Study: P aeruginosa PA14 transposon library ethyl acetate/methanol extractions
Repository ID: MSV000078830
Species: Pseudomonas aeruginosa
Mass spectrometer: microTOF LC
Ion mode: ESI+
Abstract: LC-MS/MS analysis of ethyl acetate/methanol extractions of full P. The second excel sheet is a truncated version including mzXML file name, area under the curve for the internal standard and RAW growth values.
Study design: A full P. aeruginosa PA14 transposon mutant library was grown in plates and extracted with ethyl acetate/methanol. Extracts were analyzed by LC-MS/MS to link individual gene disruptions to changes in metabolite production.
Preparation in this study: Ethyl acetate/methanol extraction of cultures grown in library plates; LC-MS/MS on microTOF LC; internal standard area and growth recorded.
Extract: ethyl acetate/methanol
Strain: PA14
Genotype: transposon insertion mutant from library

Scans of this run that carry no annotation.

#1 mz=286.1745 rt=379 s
DOMINANT: 175.060,186.054,188.066 | INTERMEDIATE: 146.058,147.066,152.010,176.064,200.068,284.215 | MINOR: 148.060,172.066,174.058,176.230,189.081,192.055,196.068,198.099,216.099,219.158,227.098,230.134,244.163,268.273

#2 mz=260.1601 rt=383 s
DOMINANT: 175.063 | INTERMEDIATE: 130.060,140.051,146.058,147.069,148.068,158.058,159.069,162.058,186.061,258.144 | MINOR: 104.054,175.140,178.046,189.085,193.081,242.142

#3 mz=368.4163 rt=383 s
DOMINANT: 109.100,224.207,254.222,323.186,325.102,335.272,365.182

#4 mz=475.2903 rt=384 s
DOMINANT: 251.045,307.111,363.170 | INTERMEDIATE: 202.040,252.039,290.168,308.118,309.110,364.175,456.147 | MINOR: 81.072,147.123,149.117,165.057,286.207,288.228,314.197,381.177,405.150,419.229,421.320,431.216,472.426,473.434

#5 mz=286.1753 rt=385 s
DOMINANT: 186.054,286.177 | INTERMEDIATE: 147.065,174.053,175.060,188.073,272.199,273.205 | MINOR: 146.055,159.069,160.067,162.049,172.074,173.087,176.063,184.074,187.053,189.074,200.060,201.077,202.083,212.101,216.139,225.133,226.129,230.136,258.190

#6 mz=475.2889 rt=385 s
DOMINANT: 251.048,307.106,363.170 | INTERMEDIATE: 163.146,308.121,325.124,364.170,472.361 | MINOR: 135.109,147.107,161.133,191.031,235.112,237.149,252.051,299.117,306.013,317.322,365.181,381.213,473.362

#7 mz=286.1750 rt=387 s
DOMINANT: 175.062,186.054,286.178 | INTERMEDIATE: 146.061,187.060,188.068 | MINOR: 130.062,132.044,147.076,161.076,162.053,174.052,176.068,185.096,198.088,200.085,201.075,202.097,214.101,216.092,268.167,272.197,274.340

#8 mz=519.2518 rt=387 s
DOMINANT: 519.257 | INTERMEDIATE: 163.146,251.039,307.106,363.170,364.179,464.253 | MINOR: 97.064,177.051,220.149,243.154,259.225,315.903,347.138,360.338,477.280,516.406,517.262

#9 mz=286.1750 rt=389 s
DOMINANT: 175.061,186.054,286.179 | INTERMEDIATE: 146.059,147.069,162.055,187.055,188.068 | MINOR: 148.044,153.065,168.084,172.069,173.088,174.053,176.067,177.077,189.081,190.081,198.103,200.097,201.077,202.082,214.101,215.096,216.092,217.087,258.190,272.202

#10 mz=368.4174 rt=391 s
DOMINANT: 120.068,121.104,147.077,149.148,243.224,284.301,329.229,350.329

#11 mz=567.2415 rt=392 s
DOMINANT: 294.059 | INTERMEDIATE: 295.066,567.247 | MINOR: 171.139,207.053,233.064,237.100,265.264,266.091,289.115,452.722,553.225

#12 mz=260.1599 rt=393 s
DOMINANT: 175.061,260.163 | INTERMEDIATE: 146.059,176.064,186.056,188.070 | MINOR: 147.066,159.061,172.075,174.050,187.070,190.108,200.069,202.094,215.101,258.148

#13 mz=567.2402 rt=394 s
DOMINANT: 294.061,567.242 | INTERMEDIATE: 95.088,119.086,149.132,195.186,210.119,265.246,279.198,282.285,284.158,284.296,295.071,330.179 | MINOR: 85.104,121.097,136.126,165.156,202.094,241.231,247.247,296.225,321.286,327.082,349.745,399.067,455.425,526.315

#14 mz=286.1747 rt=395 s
DOMINANT: 175.059,186.055,286.178 | INTERMEDIATE: 146.058,174.052,176.064,188.068,200.071 | MINOR: 131.079,142.064,147.073,156.084,159.061,160.070,162.049,172.069,183.062,184.073,187.061,198.082,199.088,201.075,202.081,214.097,242.122,258.180,262.097,284.289

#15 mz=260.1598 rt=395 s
DOMINANT: 146.057,147.069,159.066,175.061,258.145 | INTERMEDIATE: 119.071,176.070,177.077,187.079,188.061,189.072,199.070,215.119

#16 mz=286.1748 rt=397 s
DOMINANT: 175.062,186.053,286.179 | INTERMEDIATE: 146.052,147.069,159.071,174.049,176.072,187.055,188.072,202.081,284.311 | MINOR: 95.082,98.076,119.078,128.047,158.065,162.057,184.074,189.044,196.068,197.051,200.081,201.073,214.092,219.167,229.921,267.219

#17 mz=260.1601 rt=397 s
DOMINANT: 260.163 | INTERMEDIATE: 175.063,186.056,188.069 | MINOR: 119.071,133.050,146.055,147.064,174.078,177.068,190.072,203.091

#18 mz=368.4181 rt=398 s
DOMINANT: 368.423 | INTERMEDIATE: 174.011 | MINOR: 324.355

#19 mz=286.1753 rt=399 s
DOMINANT: 175.060,186.053,286.179 | INTERMEDIATE: 146.051,147.069,174.056,188.070,200.073,201.074,202.081,214.082,284.294 | MINOR: 109.100,161.052,162.049,176.069,183.064,189.082,203.092,223.005,258.179,272.212,284.172

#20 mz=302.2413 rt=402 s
DOMINANT: 230.150,286.209,287.229,300.195 | INTERMEDIATE: 172.058,175.055,198.090,199.051,200.064,202.085,212.231,245.176,258.169

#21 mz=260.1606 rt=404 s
DOMINANT: 175.059,260.162 | INTERMEDIATE: 146.060,147.066,176.064,186.055,189.070,258.151 | MINOR: 102.099,130.060,159.066,160.067,170.057,172.066,177.072,180.109,188.070,202.084,243.124

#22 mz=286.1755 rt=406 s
DOMINANT: 175.063,186.052,286.178 | INTERMEDIATE: 174.056,176.063,188.067,202.091 | MINOR: 129.065,131.064,133.053,144.084,146.058,147.061,158.185,159.064,160.067,168.026,183.071,184.074,187.062,189.089,198.090,199.072,200.075,214.112,215.090,229.071,284.204

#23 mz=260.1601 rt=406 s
DOMINANT: 260.162 | INTERMEDIATE: 146.060,175.061 | MINOR: 92.061,95.082,147.068,158.057,159.060,163.056,172.082,176.067,177.068,186.066,188.069,189.080,200.087,202.080,258.158

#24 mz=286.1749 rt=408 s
DOMINANT: 175.062,186.054 | INTERMEDIATE: 146.056,154.060,174.051,176.062,187.062,188.069,202.079 | MINOR: 135.094,147.071,159.064,162.049,163.057,172.071,189.087,199.078,201.080,216.137,230.115,270.123,284.299

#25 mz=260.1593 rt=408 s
DOMINANT: 260.163 | INTERMEDIATE: 147.066,175.060,176.065,258.152 | MINOR: 146.061,159.069,174.045,186.052,188.070,200.105

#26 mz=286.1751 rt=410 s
DOMINANT: 175.062,186.053 | INTERMEDIATE: 146.061,147.063,162.049,174.052,187.061,188.069,198.095 | MINOR: 131.065,143.069,159.061,172.069,176.050,200.070,202.086,228.108,245.136,268.173,272.191

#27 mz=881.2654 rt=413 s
DOMINANT: 471.098,472.098,473.103 | INTERMEDIATE: 116.053,172.112,173.116,474.101,475.092 | MINOR: 286.036,286.174,287.070,288.032,382.333,399.268,437.325,439.166,472.323,476.076,522.140,621.517

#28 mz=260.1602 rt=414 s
DOMINANT: 175.061,260.163 | INTERMEDIATE: 176.062,188.069 | MINOR: 104.047,146.053,147.063,159.068,162.057,174.103,186.059,189.074,191.225,242.151,258.154

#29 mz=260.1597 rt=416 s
DOMINANT: 175.061,260.163 | INTERMEDIATE: 146.052,176.060,186.055,258.149 | MINOR: 84.083,104.041,130.064,147.066,162.049,174.058,188.074,189.081,191.093,199.088,202.085,202.157

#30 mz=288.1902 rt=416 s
DOMINANT: 175.062,186.052,286.178,288.194 | INTERMEDIATE: 147.061,176.069,188.072 | MINOR: 118.065,146.058,155.075,158.058,184.083,187.065,189.086,200.069,202.078,214.079,215.091,219.172,270.187

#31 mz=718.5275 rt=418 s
DOMINANT: 577.519,578.525 | INTERMEDIATE: 239.234,265.251,282.279 | MINOR: 95.085,109.102,308.301,313.275,339.290,575.504,579.533

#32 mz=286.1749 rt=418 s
DOMINANT: 175.060,186.054 | INTERMEDIATE: 146.057,147.066,188.069,200.070 | MINOR: 159.064,174.061,187.053,196.078,202.084

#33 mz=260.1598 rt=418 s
DOMINANT: 159.068,175.061 | INTERMEDIATE: 82.977,103.055,130.060,147.069,148.075,158.058,160.067,173.113,186.051,189.081,197.087,258.137 | MINOR: 132.045,146.004,146.066,184.083,188.063,198.091,202.076,245.117

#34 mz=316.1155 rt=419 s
DOMINANT: 126.014,146.054,163.110,175.064,186.052,188.069,260.056,262.052,300.238,301.245,314.212,316.119 | INTERMEDIATE: 131.058,133.057,147.077,154.016,160.041,174.054,175.157,183.073,187.057,197.096,217.021,224.092,257.065,261.056,286.218,300.077

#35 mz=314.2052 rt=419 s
DOMINANT: 146.060,154.013,175.065,176.065,186.059,188.068,212.067,260.055,300.243,312.184 | INTERMEDIATE: 119.086,131.072,133.072,158.061,172.075,174.121,184.075,190.090,195.043,197.085,198.091,203.892,216.102,217.021,230.160,301.238,302.090,312.323

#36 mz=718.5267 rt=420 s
DOMINANT: 577.514,578.518 | INTERMEDIATE: 95.085,97.098,239.234,265.250,282.276,308.292,575.499,576.503 | MINOR: 93.066,107.085,237.220,240.234,280.269,321.277,339.286,340.291,579.519

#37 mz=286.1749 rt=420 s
DOMINANT: 175.062,186.054,286.177 | INTERMEDIATE: 146.058,187.060,188.068 | MINOR: 132.037,147.067,148.044,159.061,161.044,189.072,200.076,201.077,202.082,212.110,214.073,216.101

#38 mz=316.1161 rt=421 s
DOMINANT: 314.205 | INTERMEDIATE: 141.010,152.018,154.013,160.083,169.090,172.068,175.062,184.071,187.061,188.069,236.100,260.056,262.059,286.193,287.221,316.120 | MINOR: 107.046,122.067,145.089,146.112,159.061,168.076,195.096,197.105,200.060,261.065,301.253

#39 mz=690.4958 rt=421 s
DOMINANT: 549.488,550.492,551.498 | INTERMEDIATE: 237.220,260.150,288.194,294.045,307.162,309.188,309.266,311.257,312.255,313.292,329.240,350.376,382.296,385.105,393.244,437.205,548.462,552.500,600.313,690.493 | MINOR: 212.082,241.240,252.243,293.269,489.304

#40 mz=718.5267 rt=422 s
DOMINANT: 575.502,577.517,578.522 | INTERMEDIATE: 121.102,265.251,282.278,308.296,313.266,576.507 | MINOR: 95.085,109.101,123.117,137.139,237.220,239.230,280.265,339.287,579.530

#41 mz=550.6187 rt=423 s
DOMINANT: 550.627 | INTERMEDIATE: 104.998,133.087,183.107,187.053,222.083,260.156,313.180,323.231,327.220,370.217,419.346 | MINOR: 293.161,312.294,406.369,510.366,511.382,533.378,545.794

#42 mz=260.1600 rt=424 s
DOMINANT: 175.062,260.163 | INTERMEDIATE: 146.062,147.066,186.056,187.062,188.071 | MINOR: 104.050,133.051,159.063,161.042,176.070,190.073,202.083,212.110,214.138,244.938,258.146

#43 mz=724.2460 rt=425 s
DOMINANT: 683.236,684.236 | INTERMEDIATE: 667.203,685.229,686.234 | MINOR: 94.072,335.022,359.039,361.045,415.145,417.089,449.124,549.196,579.525,627.182,668.216,669.202,722.361

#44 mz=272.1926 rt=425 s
DOMINANT: 175.063,184.074,270.180 | INTERMEDIATE: 104.028,140.043,148.076,158.062,159.076,168.085,170.057,172.072,173.080,176.067,185.076,186.056,240.232,258.139

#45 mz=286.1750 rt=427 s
DOMINANT: 175.060,186.053 | INTERMEDIATE: 187.056,188.068,202.088 | MINOR: 146.062,147.069,159.064,176.065,184.074,189.063,198.089,200.068,201.083,214.089

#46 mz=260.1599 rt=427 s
DOMINANT: 175.063,260.163 | INTERMEDIATE: 147.070,176.061 | MINOR: 130.067,131.072,146.058,148.891,158.058,159.069,162.049,172.079,174.053,185.079,186.058,186.101,187.061,188.066,189.072,200.105,201.080,222.064,258.152

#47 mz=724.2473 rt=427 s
DOMINANT: 683.233,685.230 | INTERMEDIATE: 415.107,667.195,684.235,686.238 | MINOR: 279.113,335.028,359.039,417.104,669.208

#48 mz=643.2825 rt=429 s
DOMINANT: 643.291 | MINOR: 180.075,189.150,223.053,223.176,237.050,243.233,251.120,252.121,253.053,260.159,286.174,289.201,305.188,312.198,319.380,347.185,375.170,413.284,439.286,474.097,511.181,579.383,584.364,598.533,641.491

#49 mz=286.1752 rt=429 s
DOMINANT: 175.063,186.054,286.179 | INTERMEDIATE: 146.057,188.069,200.067 | MINOR: 130.067,147.065,158.054,159.066,162.043,172.063,174.056,176.065,184.083,187.057,198.090,202.082,214.084,216.101

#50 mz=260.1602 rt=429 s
DOMINANT: 175.059,260.163 | INTERMEDIATE: 146.059,147.063,159.067,176.064,188.074 | MINOR: 115.051,129.044,130.067,144.046,160.075,161.068,173.079,186.054,189.080,198.000,211.080,258.149

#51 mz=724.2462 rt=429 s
DOMINANT: 683.230,685.228 | INTERMEDIATE: 667.197,684.230 | MINOR: 359.046,415.103,668.203,669.206,686.230
